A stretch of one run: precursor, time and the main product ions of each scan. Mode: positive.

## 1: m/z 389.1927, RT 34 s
121.0284 667
165.0548 207
182.0813 999

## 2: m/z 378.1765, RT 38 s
81.6509 64
85.4806 51
86.2808 58
102.8359 59
122.7152 72
137.0598 144
139.0389 612
155.3446 71
171.0651 999
298.5355 73

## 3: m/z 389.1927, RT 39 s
121.0285 761
165.0547 223
182.0813 999

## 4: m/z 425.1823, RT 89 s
107.0492 183
157.0475 130
181.1607 7
185.0425 31
309.0945 10
319.1020 11
340.8255 7
350.9719 8
425.1798 999

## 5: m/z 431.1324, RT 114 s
76.9091 21
85.0285 36
86.0965 28
175.0369 804
177.0551 79
201.0530 34
218.0559 23
236.0669 39
401.1207 231
431.1332 999

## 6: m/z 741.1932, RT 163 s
147.0441 999
283.0602 256
291.0864 66
313.0705 439
337.0710 215
367.0814 88
379.0817 67
397.0922 68
415.1037 90
433.1094 91

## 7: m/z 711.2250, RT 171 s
124.1436 31
190.0235 55
202.0606 65
246.0841 39
335.0766 48
353.0849 883
552.3112 36
553.2354 68
554.2414 169
711.2260 999

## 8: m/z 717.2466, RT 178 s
380.6697 69
393.0760 91
407.0920 70
425.1021 297
528.1538 95
560.1725 237
623.2642 63
625.1985 247
685.2243 708
717.2418 999

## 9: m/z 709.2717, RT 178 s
166.0864 84
204.0658 366
335.1021 96
339.1342 372
355.1292 231
367.1290 507
488.1812 127
492.2129 97
520.2081 999
552.2342 241

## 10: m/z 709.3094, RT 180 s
166.0864 71
335.1031 72
339.1341 262
355.1294 164
367.1291 424
488.1823 126
492.2143 63
520.2079 999
552.2340 289
627.2455 83

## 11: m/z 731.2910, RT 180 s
351.1326 115
389.1111 93
483.1757 100
498.2003 189
514.1945 242
516.2106 539
542.1902 999
574.2161 382
699.2620 350
731.2890 537

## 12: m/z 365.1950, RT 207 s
79.9155 32
105.0474 32
111.1406 31
126.9998 34
195.0975 28
261.1468 169
321.1677 62
365.1941 999

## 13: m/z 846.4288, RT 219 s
81.0337 29
125.0598 24
151.0392 999
169.0497 162
295.0807 73
313.0921 152

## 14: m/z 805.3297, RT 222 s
213.0440 256
215.0591 194
219.0178 995
237.0282 939
341.0911 467
415.1773 208
699.3064 293
717.3144 803
745.3099 711
759.3281 999

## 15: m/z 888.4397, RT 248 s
151.0390 999
169.0497 167
295.0813 88
313.0913 136
463.2840 22
481.2927 87

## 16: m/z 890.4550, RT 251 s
113.0961 35
125.0600 22
151.0391 999
169.0496 164
295.0805 89
313.0912 127

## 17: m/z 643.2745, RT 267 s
213.0435 331
215.0587 137
231.0535 52
241.0749 76
415.1808 55
431.1756 153
583.2567 366
597.2741 999
601.2651 258
615.2864 432

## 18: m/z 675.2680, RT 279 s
131.8227 17
193.0962 20
278.8709 21
497.1831 203
643.2377 123
644.2457 177
657.2587 145
675.2667 999

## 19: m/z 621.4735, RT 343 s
137.0598 130
277.1801 129
446.2103 100
447.2184 178
474.2047 125
475.2136 140
487.2140 91
533.2557 445
561.2504 999
593.2772 238

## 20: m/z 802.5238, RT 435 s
81.0699 77
111.0439 59
137.0598 732
161.0965 63
231.1752 89
249.1846 94
277.1798 852
295.1903 311
613.4467 999
645.4749 179

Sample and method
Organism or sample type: Cucumis melo
MS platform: Q Exactive
Sample: treatment: Pseudomonas 1606 and 3610 together; material: stem 5
Project: bacterized plants
